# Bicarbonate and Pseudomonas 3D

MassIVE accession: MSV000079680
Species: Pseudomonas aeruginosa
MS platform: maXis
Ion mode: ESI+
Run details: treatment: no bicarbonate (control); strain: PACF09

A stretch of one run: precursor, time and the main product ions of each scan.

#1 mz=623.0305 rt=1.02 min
m/z  Abund
623.0362  1.00
540.0011  0.64
558.0118  0.49
477.9883  0.45
457.9970  0.35
413.9754  0.29
540.1068  0.28
541.0007  0.27
559.0343  0.25
331.9887  0.25
468.8906  0.25
416.0552  0.24
393.9683  0.22
310.9886  0.21
330.0106  0.21
351.9536  0.21
366.9633  0.20
228.9655  0.20
289.9464  0.20
170.9942  0.20
387.9347  0.20
620.9190  0.19

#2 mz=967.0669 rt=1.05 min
m/z  Abund
922.0049  1.00
923.0049  0.17
125.0404  0.17
691.2834  0.16
802.5945  0.15
621.8356  0.14
685.7859  0.14
753.5804  0.14
595.7986  0.13
924.0230  0.13
729.7410  0.12
706.8132  0.12
801.1536  0.11
492.8405  0.11
780.7661  0.11
758.6746  0.11
82.9397  0.09
754.8360  0.09
591.7348  0.09
782.6501  0.09
832.6433  0.09
571.9906  0.08

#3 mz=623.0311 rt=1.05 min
m/z  Abund
623.0312  1.00
540.0024  0.99
289.9498  0.24
354.9252  0.23
331.9706  0.22
373.0119  0.21
558.0228  0.20
541.0056  0.19
413.9716  0.19
271.1022  0.18
286.9418  0.18
416.9517  0.18
477.9963  0.18
298.8958  0.17
457.9805  0.17
316.8453  0.17
393.9650  0.17
476.0324  0.17
310.9956  0.17
414.0263  0.17
404.4202  0.16
352.9463  0.16

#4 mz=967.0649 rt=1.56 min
m/z  Abund
922.0046  1.00
923.0212  0.29
425.0476  0.17
477.8733  0.13
351.2792  0.13
923.9933  0.12
431.0023  0.12
571.9719  0.12
646.2601  0.12
923.1718  0.11
794.7642  0.10
767.8734  0.09
448.1929  0.08
594.9841  0.08
637.9142  0.08
381.1642  0.07
116.9065  0.07
742.7830  0.06
671.7986  0.06
742.8805  0.05

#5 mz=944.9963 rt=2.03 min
m/z  Abund
158.9658  1.00
922.0141  0.86
858.3922  0.81
451.4769  0.78
920.0878  0.78
184.0703  0.74
827.9467  0.74
937.5161  0.72
197.0863  0.71
673.7473  0.71
429.8928  0.68
810.8317  0.68
740.8499  0.65
357.0022  0.62
434.9604  0.59
573.0417  0.58
925.4557  0.58
812.0661  0.54
940.0680  0.54
848.6709  0.49
696.5668  0.48
460.8080  0.46

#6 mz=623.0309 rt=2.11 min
m/z  Abund
623.0290  1.00
540.0092  0.62
558.0194  0.24
475.9845  0.17
225.9229  0.17
468.1465  0.17
478.9799  0.16
175.0338  0.15
208.9207  0.15
395.9838  0.15
476.7877  0.15
540.9987  0.15
353.0025  0.14
621.3503  0.14
335.9447  0.14
570.6085  0.14
291.9946  0.13
423.4673  0.13
373.9610  0.13
226.9848  0.12
313.2152  0.12
357.4232  0.12

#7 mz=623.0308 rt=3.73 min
m/z  Abund
623.0320  1.00
540.0087  0.46
477.9847  0.29
393.9613  0.25
541.3268  0.21
558.0183  0.20
247.9965  0.19
473.0100  0.18
428.4144  0.18
277.1246  0.18
206.9628  0.17
349.2267  0.17
195.0544  0.17
349.0732  0.16
137.0891  0.16
302.1210  0.16
371.2211  0.16
428.8259  0.16
541.0123  0.16
559.0342  0.16
560.1298  0.16
331.9522  0.15

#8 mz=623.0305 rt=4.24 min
m/z  Abund
623.0297  1.00
540.0022  0.48
558.0210  0.42
477.9845  0.41
291.9348  0.30
433.9994  0.24
84.0842  0.23
288.9354  0.19
446.2592  0.19
522.7635  0.19
263.0787  0.18
287.9483  0.17
364.1094  0.17
435.8399  0.17
204.1359  0.17
186.9618  0.16
455.9842  0.16
293.1335  0.16
407.0831  0.16
151.8054  0.16
290.9866  0.16
330.9900  0.15

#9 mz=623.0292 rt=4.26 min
m/z  Abund
540.0116  1.00
623.0317  0.74
393.9648  0.39
456.0050  0.35
415.9796  0.28
327.9341  0.26
477.9878  0.24
402.8270  0.23
487.0769  0.22
339.9056  0.21
353.9405  0.21
499.9754  0.21
167.9383  0.21
244.9260  0.21
395.8321  0.21
250.1235  0.20
295.0458  0.20
366.0159  0.20
331.9540  0.20
351.1711  0.20
393.9322  0.20
413.9834  0.20

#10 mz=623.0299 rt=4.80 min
m/z  Abund
623.0298  1.00
540.0108  0.67
477.9917  0.45
478.9816  0.37
541.0122  0.37
585.2587  0.36
455.9926  0.33
307.2630  0.32
216.1036  0.32
316.8983  0.31
558.0140  0.31
125.9868  0.30
239.0693  0.29
419.9320  0.28
439.3490  0.28
593.4041  0.28
256.9534  0.27
263.0881  0.27
331.9632  0.27
336.8705  0.27
560.1203  0.27
400.4485  0.26

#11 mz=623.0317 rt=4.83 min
m/z  Abund
477.9823  1.00
540.0081  0.93
455.9853  0.48
558.0244  0.46
302.9163  0.45
413.9862  0.43
396.0653  0.43
120.0849  0.40
623.0317  0.40
188.0723  0.39
386.4679  0.39
336.9545  0.38
351.9621  0.36
387.2459  0.36
291.9459  0.36
279.1235  0.35
86.0918  0.34
604.2805  0.34
239.9430  0.34
204.9659  0.33
503.0020  0.33
109.9986  0.32

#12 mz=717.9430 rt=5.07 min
m/z  Abund
412.2841  1.00
430.2949  0.81
466.3176  0.58
448.3066  0.56
504.2637  0.42
431.2977  0.37
413.2873  0.31
488.2987  0.30
467.3165  0.25
485.2950  0.12
449.3110  0.12
337.2488  0.11
486.2904  0.11
505.2712  0.10
414.2885  0.09
485.7889  0.08
432.3022  0.08
433.7629  0.08
506.2737  0.07
467.8105  0.06
413.3687  0.06
467.2788  0.06

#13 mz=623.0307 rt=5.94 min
m/z  Abund
540.0085  1.00
623.0336  0.75
455.9966  0.57
103.0104  0.45
359.0857  0.41
613.9101  0.41
475.9921  0.39
602.0188  0.39
518.3186  0.38
558.0280  0.36
330.0717  0.36
393.1589  0.36
394.1765  0.35
215.9633  0.34
563.1822  0.33
393.9581  0.32
329.9923  0.32
516.1848  0.32
245.9472  0.31
287.9426  0.31
369.0298  0.31
327.0668  0.30

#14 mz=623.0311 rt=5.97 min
m/z  Abund
540.0067  1.00
558.0085  0.81
477.9838  0.63
623.0262  0.59
352.9724  0.49
559.0249  0.47
219.0591  0.46
483.0345  0.42
265.1298  0.37
279.1568  0.37
279.1933  0.37
382.1154  0.37
455.9961  0.37
523.0496  0.37
298.8168  0.36
390.0006  0.36
263.1721  0.35
437.0315  0.35
560.0146  0.35
120.0784  0.33
399.8204  0.33
414.9774  0.33

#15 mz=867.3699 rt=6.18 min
m/z  Abund
453.1667  1.00
454.1719  0.28
455.1674  0.11
437.1887  0.07
456.1703  0.06

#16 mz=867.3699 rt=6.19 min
m/z  Abund
453.1679  1.00
454.1711  0.33
455.1680  0.13
437.1876  0.04
456.1763  0.04

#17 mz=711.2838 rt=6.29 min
m/z  Abund
711.2851  1.00
519.0981  0.17
231.1546  0.15
127.0759  0.15
488.0253  0.14
163.0087  0.14
433.2877  0.13
222.2038  0.13
267.1308  0.13
323.1857  0.13
199.1037  0.12
204.9092  0.11
482.2068  0.11
222.9897  0.11
423.2303  0.11
479.1084  0.11
437.0901  0.11
570.9126  0.11
585.8848  0.11
427.0994  0.10
519.2702  0.10
323.9831  0.10

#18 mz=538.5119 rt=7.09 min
m/z  Abund
264.2657  1.00
252.2692  0.24
135.1203  0.15
265.2689  0.14
313.0918  0.14
451.4894  0.13
242.1279  0.13
243.1063  0.13
271.2364  0.13
390.2204  0.13
395.4879  0.13
98.0384  0.12
111.1503  0.12
358.8824  0.12
274.1742  0.11
348.2121  0.11
254.0684  0.11
327.1819  0.11
282.2567  0.11
251.1618  0.10
257.1000  0.10
479.0686  0.10

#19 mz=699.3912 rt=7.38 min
m/z  Abund
699.3882  1.00
184.0719  0.20
315.1067  0.17
407.2787  0.14
503.2452  0.13
211.1288  0.12
408.2833  0.11
553.3410  0.10
333.1177  0.09
554.3291  0.07
356.6756  0.06
554.4195  0.06
193.0333  0.06
351.2158  0.06
107.0973  0.06
451.0337  0.06
386.2610  0.05
365.1380  0.05
332.9312  0.05
385.2264  0.05
296.8753  0.05
409.1685  0.05

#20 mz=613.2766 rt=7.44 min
m/z  Abund
335.1257  1.00
301.1429  0.58
335.2166  0.39
337.1998  0.27
336.1269  0.25
425.4007  0.19
302.1359  0.17
376.9573  0.15
319.2594  0.14
521.6640  0.13
99.9886  0.13
155.0108  0.13
333.7694  0.13
267.2345  0.12
419.2278  0.12
426.3952  0.12
415.2447  0.12
227.1973  0.12
315.0646  0.12
333.2397  0.12
243.1714  0.11
339.1815  0.11

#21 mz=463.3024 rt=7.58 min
m/z  Abund
463.3026  1.00
133.0786  0.18
211.1416  0.16
141.1450  0.16
205.0855  0.16
419.2156  0.16
195.1001  0.16
400.1663  0.16
405.3402  0.15
151.0715  0.14
189.1069  0.14
446.3976  0.14
333.1487  0.14
137.0705  0.14
454.6840  0.14
354.4304  0.14
241.1207  0.13
301.1476  0.13
112.0891  0.13
135.0787  0.13
142.9597  0.13
205.0200  0.12

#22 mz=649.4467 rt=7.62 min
m/z  Abund
649.4468  1.00
331.1672  0.16
347.2560  0.16
386.2014  0.15
370.2149  0.15
377.2354  0.14
335.2245  0.14
205.0486  0.14
491.1522  0.14
371.2573  0.13
136.0810  0.13
147.0697  0.13
250.1801  0.13
266.2056  0.13
304.1250  0.12
365.1494  0.12
314.9025  0.12
316.1877  0.12
530.9578  0.12
135.0025  0.12
353.2229  0.12
265.9786  0.11

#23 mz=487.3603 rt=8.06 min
m/z  Abund
487.3581  1.00
187.0270  0.15
105.0664  0.15
276.1753  0.15
97.1019  0.15
300.1481  0.14
299.1640  0.14
321.2480  0.13
443.2912  0.13
235.1730  0.12
305.1519  0.12
220.9727  0.12
169.1021  0.11
226.1410  0.11
355.2055  0.11
441.2596  0.11
158.9658  0.11
307.2562  0.11
484.5253  0.11
249.1436  0.10
403.1861  0.10
328.1896  0.10

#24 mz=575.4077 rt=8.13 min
m/z  Abund
575.4125  1.00
321.2422  0.24
307.2249  0.18
145.0685  0.17
107.0829  0.16
133.0924  0.16
226.0842  0.15
308.2466  0.15
277.2174  0.15
166.0964  0.14
303.9378  0.14
275.1198  0.14
434.2685  0.14
403.2739  0.14
248.2346  0.13
279.1469  0.13
397.3442  0.13
237.1463  0.13
149.0251  0.12
266.1407  0.12
277.1380  0.12
279.1901  0.12

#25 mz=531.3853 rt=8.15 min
m/z  Abund
531.3839  1.00
489.2939  0.15
228.0941  0.10
489.3739  0.09
247.0240  0.09
109.0978  0.09
278.2211  0.09
119.0937  0.08
120.9710  0.08
212.0929  0.08
306.2153  0.08
432.9605  0.08
165.0886  0.08
282.1405  0.08
285.0863  0.08
211.1821  0.08
325.2112  0.08
132.0921  0.08
205.0997  0.07
346.2418  0.07
104.1028  0.07
291.2273  0.07

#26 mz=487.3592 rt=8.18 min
m/z  Abund
487.3615  1.00
255.1723  0.10
121.0672  0.09
121.0956  0.09
111.1169  0.08
252.0606  0.08
406.3574  0.08
179.1310  0.08
174.9943  0.08
332.9777  0.07
361.1493  0.07
319.2276  0.07
210.1204  0.07
253.0809  0.07
295.2199  0.07
97.0412  0.07
264.1630  0.07
303.2209  0.07
472.3361  0.07
236.1220  0.07
427.2305  0.07
141.9373  0.06

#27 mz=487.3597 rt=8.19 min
m/z  Abund
487.3623  1.00
86.0956  0.07
243.9813  0.07
233.0897  0.07
418.4511  0.07
203.1148  0.06
121.0388  0.06
159.1138  0.06
215.0794  0.06
133.0878  0.05
330.2022  0.05
240.9666  0.05
149.0967  0.05
171.0125  0.05
443.2747  0.05
91.0526  0.05
371.2024  0.05
380.7065  0.05
403.4538  0.05
148.0912  0.05
111.0624  0.04
180.1354  0.04

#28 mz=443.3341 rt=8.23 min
m/z  Abund
443.3338  1.00
255.0169  0.07
222.0497  0.07
178.0420  0.07
309.0745  0.06
272.1181  0.06
408.1468  0.06
163.1458  0.06
143.9765  0.06
227.9802  0.06
301.1893  0.06
365.6588  0.06
109.0979  0.06
119.0504  0.06
227.1796  0.06
142.9431  0.05
163.0239  0.05
258.9682  0.05
196.9805  0.05
248.9305  0.05
275.0574  0.05
371.2408  0.05

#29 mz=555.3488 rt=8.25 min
m/z  Abund
555.3497  1.00
211.1299  0.39
369.3337  0.35
357.1856  0.34
410.2958  0.27
187.0593  0.27
385.2267  0.26
239.1600  0.24
358.1903  0.22
339.1513  0.20
185.0751  0.18
169.0479  0.17
184.0725  0.17
86.0975  0.16
213.9702  0.16
208.9265  0.16
212.1307  0.16
445.2439  0.15
301.1548  0.15
176.1533  0.15
205.0999  0.15
195.0852  0.14

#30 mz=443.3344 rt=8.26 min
m/z  Abund
443.3328  1.00
186.9321  0.16
384.1506  0.14
187.9444  0.14
97.0608  0.13
321.2019  0.12
362.8211  0.12
184.0651  0.12
123.0415  0.12
163.0011  0.12
259.1634  0.12
148.0896  0.11
384.2052  0.11
193.0085  0.10
243.0818  0.10
276.2686  0.10
441.2766  0.10
115.0378  0.10
215.0299  0.10
199.0223  0.10
190.0294  0.09
223.2064  0.09

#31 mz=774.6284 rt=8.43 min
m/z  Abund
184.0734  1.00
195.0030  0.33
185.0759  0.11
545.2752  0.09
772.5288  0.08
460.7403  0.08
591.6052  0.08
774.6358  0.08
415.2372  0.07
98.0287  0.07
197.0587  0.07
182.9638  0.07
426.2086  0.07
606.9229  0.07
541.0873  0.07
377.2782  0.06
198.9803  0.06
268.0934  0.06
343.2195  0.06
543.3923  0.06
377.1469  0.06
422.9769  0.06

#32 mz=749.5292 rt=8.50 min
m/z  Abund
184.0736  1.00
577.5174  0.49
578.5220  0.40
95.0848  0.30
265.2528  0.30
605.5484  0.25
575.5076  0.17
606.5540  0.17
576.5121  0.17
339.2942  0.16
607.5564  0.15
551.4936  0.11
96.0860  0.11
377.2972  0.11
711.9543  0.11
110.1071  0.11
237.2229  0.11
387.0975  0.11
421.2875  0.11
70.9676  0.10
204.1018  0.10
239.2386  0.10

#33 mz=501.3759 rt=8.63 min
m/z  Abund
501.3774  1.00
101.0709  0.08
224.9529  0.08
382.9826  0.08
193.0029  0.07
125.0672  0.07
291.3020  0.07
184.0893  0.07
331.1094  0.07
338.0904  0.07
459.2648  0.07
190.9923  0.07
339.2280  0.07
380.2528  0.07
307.3156  0.06
143.9812  0.06
167.1253  0.06
165.1193  0.06
279.2101  0.06
332.2570  0.06
372.7396  0.06
247.0960  0.05

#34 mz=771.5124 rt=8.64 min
m/z  Abund
184.0735  1.00
195.0032  0.46
627.5307  0.15
771.5115  0.09
577.5335  0.09
579.5125  0.08
628.5336  0.08
341.3071  0.08
441.3076  0.07
578.5308  0.07
599.4955  0.07
183.8709  0.07
598.4948  0.07
124.9983  0.06
265.2497  0.06
428.2461  0.06
198.0196  0.06
292.1644  0.06
164.9303  0.06
579.0436  0.06
768.5887  0.06
266.1862  0.05

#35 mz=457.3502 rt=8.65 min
m/z  Abund
457.3474  1.00
454.4985  0.12
109.0999  0.11
339.1949  0.07
123.1168  0.06
149.0991  0.06
371.1064  0.06
253.0493  0.06
318.0815  0.06
352.3595  0.06
107.0459  0.06
147.1178  0.06
254.2776  0.05
447.7636  0.05
184.9749  0.05
204.0080  0.05
283.3136  0.05
181.0114  0.05
209.1160  0.05
415.2812  0.05
143.9883  0.05
353.3647  0.05

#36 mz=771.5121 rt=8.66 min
m/z  Abund
184.0732  1.00
195.0008  0.61
771.5162  0.17
184.0995  0.12
185.0779  0.11
627.5272  0.10
628.5390  0.09
111.1147  0.09
293.1879  0.08
631.5670  0.07
191.1818  0.06
87.0425  0.06
163.8395  0.06
196.0233  0.06
313.2784  0.06
433.2418  0.06
476.3535  0.06
132.8265  0.06
149.0845  0.06
287.2349  0.06
427.2757  0.06
83.0864  0.06

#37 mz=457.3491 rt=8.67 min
m/z  Abund
457.3492  1.00
119.0808  0.11
226.2517  0.08
89.0626  0.08
230.2096  0.08
189.0141  0.08
217.0633  0.08
351.2048  0.07
319.2622  0.07
213.0291  0.07
170.9320  0.07
317.1004  0.07
299.2467  0.07
107.9651  0.06
237.1434  0.06
152.0480  0.06
338.2988  0.06
141.0884  0.06
101.0709  0.06
223.1351  0.06
307.2703  0.06
129.0554  0.06

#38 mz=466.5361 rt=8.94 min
m/z  Abund
466.5407  1.00
187.0028  0.15
247.9468  0.14
293.2903  0.14
241.1364  0.14
229.0801  0.13
356.0118  0.13
415.4316  0.13
101.0710  0.13
85.1007  0.12
177.1520  0.12
348.2015  0.12
384.0767  0.12
225.0963  0.12
225.1559  0.12
298.3570  0.12
127.1432  0.11
121.0673  0.11
245.0725  0.11
363.3553  0.11
137.1289  0.10
261.1705  0.10

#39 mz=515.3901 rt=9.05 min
m/z  Abund
515.3898  1.00
171.8428  0.08
239.2415  0.07
290.6985  0.06
148.0803  0.06
221.1147  0.06
257.2469  0.05
192.9974  0.05
144.0815  0.05
269.1129  0.05
403.7373  0.05
85.0970  0.05
220.1521  0.05
297.1494  0.05
473.3261  0.05
175.0864  0.05
246.0941  0.05
136.0856  0.04
305.2076  0.04
494.4131  0.04
139.0255  0.04
254.9756  0.04

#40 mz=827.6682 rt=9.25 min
m/z  Abund
184.0730  1.00
185.0738  0.13
765.5439  0.09
824.6630  0.08
361.2935  0.08
187.0818  0.07
827.6583  0.07
531.3755  0.07
100.0863  0.06
285.1271  0.06
480.5196  0.06
139.0584  0.06
441.2186  0.06
659.6040  0.06
305.9759  0.06
825.4337  0.06
476.1852  0.06
223.1532  0.06
437.2776  0.06
582.3880  0.06
413.1419  0.06
535.3280  0.06

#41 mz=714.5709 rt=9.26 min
m/z  Abund
577.5172  1.00
184.0724  0.39
578.5220  0.12
265.2459  0.10
239.2369  0.08
95.0826  0.07
308.2899  0.07
282.2808  0.06
111.1191  0.06
711.4321  0.06
85.1007  0.05
351.1007  0.05
434.2463  0.05
89.0626  0.05
371.2333  0.05
120.9649  0.05
435.2969  0.05
97.1020  0.05
149.1359  0.05
575.4942  0.04
118.0852  0.04
380.2493  0.04

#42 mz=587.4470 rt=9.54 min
m/z  Abund
587.4446  1.00
502.3330  0.14
86.0975  0.12
267.7908  0.12
184.0678  0.11
385.3555  0.11
165.1169  0.11
277.1085  0.10
289.1756  0.10
181.1641  0.10
209.1421  0.10
585.5145  0.10
251.1591  0.10
306.2052  0.10
325.1613  0.10
256.0179  0.10
233.1050  0.10
295.1861  0.10
347.2873  0.10
546.4733  0.09
420.1364  0.09
230.1705  0.09

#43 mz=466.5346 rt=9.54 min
m/z  Abund
466.5351  1.00
93.0724  0.15
134.0666  0.14
106.0713  0.13
309.2213  0.12
142.1364  0.11
242.1716  0.11
133.0994  0.11
241.2630  0.11
115.0975  0.10
162.9935  0.10
184.0759  0.10
197.0810  0.10
350.3264  0.10
447.3100  0.10
231.2574  0.10
123.1231  0.09
152.0800  0.09
205.0430  0.09
206.1375  0.09
166.1606  0.09
325.1828  0.09

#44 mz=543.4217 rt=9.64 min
m/z  Abund
543.4187  1.00
452.2675  0.17
215.1786  0.15
115.1124  0.15
107.0994  0.13
541.3445  0.13
123.0790  0.13
184.0689  0.13
413.0608  0.12
494.5592  0.12
126.0674  0.12
323.6826  0.12
266.2577  0.12
435.3299  0.12
496.2979  0.12
132.0740  0.12
218.1894  0.12
275.2256  0.12
397.4119  0.12
411.2085  0.12
176.1533  0.12
416.3436  0.12

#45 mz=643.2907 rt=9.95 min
m/z  Abund
643.2905  1.00
252.2701  0.17
641.4112  0.12
641.5026  0.11
641.5993  0.10
265.2723  0.10
203.1204  0.09
347.2930  0.09
141.1663  0.09
255.2231  0.08
302.1454  0.08
341.3032  0.08
153.0029  0.08
369.1981  0.08
117.1150  0.08
641.3454  0.08
293.1755  0.08
204.1131  0.08
347.0597  0.08
591.5658  0.08
81.0659  0.08
177.1095  0.08

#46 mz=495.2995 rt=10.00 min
m/z  Abund
495.2998  1.00
441.4224  0.09
307.1391  0.09
272.2457  0.09
153.0988  0.08
387.3242  0.08
413.7676  0.08
191.1873  0.08
142.9978  0.08
215.1434  0.08
219.2092  0.08
352.3379  0.08
318.8192  0.08
121.1043  0.07
155.8658  0.07
199.2466  0.07
352.1775  0.07
99.0745  0.07
242.2394  0.07
413.4038  0.07
425.3672  0.07
444.3380  0.07

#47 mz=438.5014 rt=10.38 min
m/z  Abund
438.5021  1.00
390.2914  0.16
160.9948  0.15
97.1019  0.13
396.1130  0.13
111.0792  0.12
395.3972  0.12
191.1406  0.12
161.0528  0.12
85.0988  0.12
315.1509  0.12
403.3299  0.12
130.0939  0.11
203.0496  0.11
131.1663  0.11
208.1685  0.11
93.0858  0.11
134.1033  0.10
436.2743  0.10
180.1034  0.10
246.1938  0.10
383.1926  0.10

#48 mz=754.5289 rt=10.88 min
m/z  Abund
184.0742  1.00
754.5206  0.22
146.9813  0.17
195.0037  0.15
712.5219  0.14
613.5388  0.14
573.4763  0.13
751.5073  0.12
164.0078  0.10
364.2498  0.10
185.0761  0.10
697.4694  0.10
128.0772  0.09
454.3622  0.09
344.1405  0.09
347.2635  0.09
120.9663  0.08
243.1189  0.08
411.2083  0.08
255.2344  0.08
711.5125  0.08
321.2374  0.08

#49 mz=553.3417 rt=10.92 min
m/z  Abund
497.2757  1.00
508.5399  0.30
551.6326  0.20
452.1495  0.18
441.2145  0.18
100.0783  0.15
121.1024  0.14
417.3747  0.14
498.2850  0.14
311.2486  0.14
139.1146  0.13
498.4971  0.13
151.1011  0.13
509.5499  0.13
170.9945  0.12
550.6287  0.12
310.3025  0.12
299.1886  0.12
135.1113  0.12
136.1182  0.12
442.2140  0.12
551.2095  0.12

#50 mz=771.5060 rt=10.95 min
m/z  Abund
195.0029  1.00
184.0731  0.85
771.4960  0.16
578.5164  0.15
260.1639  0.15
769.6082  0.15
627.5536  0.13
397.2574  0.12
97.0197  0.12
109.0273  0.12
599.5082  0.12
724.4892  0.12
123.1165  0.12
119.0093  0.11
726.6523  0.11
134.0827  0.11
198.9691  0.11
577.5121  0.10
113.9318  0.10
512.2057  0.10
146.9830  0.10
586.5316  0.10

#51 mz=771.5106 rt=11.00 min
m/z  Abund
184.0724  1.00
195.0036  0.45
185.0738  0.18
771.5156  0.14
627.5350  0.09
164.0103  0.09
150.1886  0.09
120.0851  0.09
710.9901  0.09
296.1193  0.08
425.3310  0.08
260.1631  0.08
247.0525  0.08
317.1715  0.08
333.2545  0.08
577.5052  0.08
769.3954  0.08
286.1853  0.07
630.5551  0.07
168.1472  0.07
619.8011  0.07
355.2847  0.07

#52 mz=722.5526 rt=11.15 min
m/z  Abund
722.5535  1.00
184.0742  0.66
579.5118  0.41
343.2190  0.25
577.5172  0.25
335.2563  0.23
720.5751  0.23
580.5339  0.21
578.5135  0.21
185.0765  0.20
719.5167  0.19
543.5676  0.18
164.0151  0.18
551.5099  0.17
323.1996  0.14
369.2668  0.14
542.4919  0.14
626.3245  0.14
252.1930  0.14
681.9965  0.14
553.3853  0.14
110.0987  0.13

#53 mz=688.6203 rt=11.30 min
m/z  Abund
688.6190  1.00
551.4997  0.27
114.0549  0.22
351.1863  0.21
685.5549  0.20
117.0893  0.19
405.1406  0.18
168.1111  0.18
251.0929  0.18
377.2086  0.18
101.0730  0.17
149.0701  0.17
603.4412  0.17
604.4034  0.17
269.1098  0.16
90.9749  0.16
411.2811  0.16
149.1332  0.15
437.2897  0.15
204.9946  0.15
329.1629  0.14
352.9392  0.14

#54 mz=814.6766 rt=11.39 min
m/z  Abund
264.2701  1.00
184.0723  0.87
604.6005  0.38
634.6097  0.33
617.6022  0.26
753.5485  0.21
616.6026  0.20
265.2699  0.20
796.6504  0.18
235.1579  0.15
775.5215  0.15
370.3652  0.14
421.0535  0.14
249.2630  0.14
282.2670  0.14
644.5435  0.14
270.0823  0.13
593.2596  0.13
253.2772  0.13
311.2975  0.13
618.6361  0.13
655.4899  0.13

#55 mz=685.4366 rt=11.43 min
m/z  Abund
685.4383  1.00
619.5222  0.15
518.1976  0.09
242.1934  0.09
249.0499  0.08
96.9239  0.08
247.1682  0.08
226.0397  0.08
674.3936  0.08
327.1934  0.07
261.1659  0.07
386.1756  0.07
231.1004  0.07
275.0872  0.07
409.2924  0.07
125.9782  0.07
199.1010  0.07
172.1323  0.07
397.2419  0.07
641.4845  0.07
669.5551  0.07
489.4407  0.07

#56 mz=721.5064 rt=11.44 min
m/z  Abund
184.0728  1.00
577.5192  0.45
578.5338  0.34
721.4984  0.22
542.4896  0.18
123.1188  0.14
479.1436  0.14
270.2361  0.14
433.1060  0.14
185.0739  0.13
607.3689  0.13
685.4257  0.13
182.8913  0.13
577.6342  0.13
223.1680  0.13
505.8065  0.13
719.5461  0.13
280.2843  0.13
255.1060  0.12
373.9307  0.12
435.3261  0.12
551.3302  0.12

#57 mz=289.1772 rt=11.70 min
m/z  Abund
175.0632  1.00
188.0714  0.42
189.0826  0.34
176.0651  0.25
202.0908  0.23
166.0992  0.19
109.0648  0.17
82.0750  0.16
124.0880  0.16
203.1434  0.15
187.0626  0.15
246.1660  0.14
87.9574  0.14
131.0845  0.13
162.0585  0.13
190.0789  0.12
97.0668  0.12
167.1061  0.12
174.1279  0.12
150.0718  0.12
120.0830  0.12
130.0578  0.12

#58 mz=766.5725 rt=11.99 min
m/z  Abund
766.5760  1.00
763.4988  0.19
603.5413  0.18
627.5429  0.18
402.1095  0.17
578.5195  0.17
164.0055  0.16
260.0762  0.16
520.0587  0.16
120.9711  0.15
177.1176  0.15
178.1402  0.15
184.0784  0.14
301.8969  0.14
461.2609  0.14
134.0827  0.13
577.5162  0.13
605.5486  0.13
184.1163  0.13
380.2607  0.13
521.0972  0.13
275.0904  0.12

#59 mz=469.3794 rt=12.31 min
m/z  Abund
466.5342  1.00
467.5330  0.39
172.1137  0.29
116.0533  0.28
173.1140  0.16
132.0785  0.14
461.5039  0.14
467.4500  0.14
90.9787  0.14
147.0673  0.13
85.0896  0.12
101.0709  0.12
191.0253  0.12
195.0574  0.12
251.2660  0.12
286.0370  0.12
361.4479  0.12
371.1678  0.12
158.9708  0.12
179.0831  0.12
233.1564  0.12
409.1270  0.12

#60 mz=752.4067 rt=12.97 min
m/z  Abund
709.3796  1.00
710.3770  0.61
711.3798  0.51
712.3829  0.24
617.5157  0.19
291.2345  0.18
619.5103  0.18
184.0795  0.16
618.5123  0.15
314.2761  0.14
329.1992  0.14
166.1248  0.13
241.1149  0.13
124.0867  0.13
750.5505  0.13
107.0831  0.12
301.2068  0.12
577.5208  0.12
90.9788  0.12
115.1104  0.12
579.5084  0.12
615.5051  0.12
